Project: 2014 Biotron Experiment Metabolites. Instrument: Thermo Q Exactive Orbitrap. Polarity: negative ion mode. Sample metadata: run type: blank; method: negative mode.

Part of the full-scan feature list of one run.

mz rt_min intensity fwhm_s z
375.843 7.87 2.2e4 8 -
118.927 7.87 6.8e4 2 -
237.930 7.87 1.8e4 8 -
226.918 7.88 2.0e4 6 -
111.009 7.88 1.8e4 2 -
362.874 7.89 2.6e4 21 -
118.927 7.92 6.9e4 3 -
91.027 7.93 2.5e4 20 -
443.865 7.93 2.1e4 10 -
78.958 7.95 2.7e4 21 -
508.875 7.95 1.9e4 7 -
335.891 7.95 1.6e4 3 -
112.972 7.97 3.4e4 5 -
118.927 7.97 7.2e4 2 -
75.008 7.98 7.1e4 6 -
159.066 7.98 6.5e4 11 -
118.927 7.99 6.7e4 1 -
129.056 7.99 1.7e4 11 -
92.974 7.99 1.8e4 2 -
233.103 8.00 2.6e4 4 -
75.008 8.01 7.5e4 3 -
92.928 8.01 1.9e4 9 -
302.899 8.01 1.7e4 5 -
111.009 8.02 2.6e4 8 -
92.006 8.05 1.8e5 4 -
91.013 8.05 4.4e4 20 -
234.911 8.05 3.3e4 196 -
112.972 8.05 3.0e4 3 -
144.923 8.05 1.3e5 4 -
98.955 8.06 2.4e4 31 -
308.916 8.06 1.8e4 5 -
202.961 8.07 1.9e4 7 -
116.025 8.07 1.7e4 2 -
75.008 8.07 6.9e4 3 -
582.880 8.07 1.6e4 5 -
154.947 8.08 1.7e4 7 -
144.923 8.09 1.5e5 25 -
118.927 8.09 6.4e4 3 -
181.932 8.09 5.3e4 201 -
140.986 8.09 2.9e4 40 -
384.861 8.10 2.2e4 10 -
123.009 8.10 2.5e4 8 -
174.934 8.10 2.3e4 6 -
118.927 8.12 7.3e4 2 -
198.894 8.12 2.4e4 3 -
189.889 8.12 2.2e4 6 -
204.956 8.12 6.6e4 259 -
248.909 8.12 4.9e4 242 -
112.972 8.13 2.5e4 2 -
92.928 8.13 2.0e4 8 -
375.842 8.13 1.9e4 6 -
219.893 8.13 1.6e4 4 -
237.930 8.14 1.7e4 14 -
78.958 8.14 2.7e4 14 -
91.026 8.15 2.6e4 28 -
103.920 8.16 2.1e4 2 -
322.887 8.16 1.7e4 3 -
294.915 8.17 2.7e4 16 -
582.880 8.18 1.6e4 4 -
421.882 8.18 1.6e4 4 -
87.008 8.18 1.9e5 1 -
140.986 8.18 3.0e4 3 -
96.009 8.18 2.2e4 4 -
222.919 8.18 2.1e4 6 -
139.015 8.18 1.6e4 4 -
145.931 8.19 1.1e5 49 -
208.935 8.19 2.7e4 3 -
185.082 8.19 2.0e4 8 -
118.927 8.20 6.3e4 6 -
203.093 8.20 2.7e4 4 -
266.848 8.21 2.3e4 3 -
336.856 8.21 2.0e4 16 -
111.009 8.21 1.9e4 4 -
302.899 8.21 1.7e4 11 -
75.008 8.21 7.5e4 8 -
154.928 8.21 5.8e4 313 -
137.024 8.22 2.9e4 17 -
131.071 8.22 2.6e4 23 -
308.916 8.22 1.6e4 4 -
165.019 8.22 1.5e5 20 -
191.928 8.23 2.5e4 1 -
139.015 8.23 1.8e4 6 -
118.927 8.24 6.1e4 2 -
233.006 8.24 1.9e4 9 -
92.006 8.25 1.8e5 17 -
89.024 8.25 1.0e5 40 -
140.986 8.25 3.2e4 4 -
87.008 8.26 1.9e5 1 1
75.008 8.26 6.8e4 4 -
316.896 8.26 3.2e4 187 -
174.934 8.26 2.2e4 8 -
118.927 8.27 7.1e4 10 -
176.952 8.27 3.4e4 12 -
189.889 8.27 2.0e4 8 -
314.874 8.28 2.1e4 3 -
154.947 8.28 1.8e4 8 -
197.029 8.28 1.6e4 2 -
118.030 8.29 2.2e4 8 -
384.884 8.30 1.7e4 9 -
191.946 8.31 1.6e4 3 -
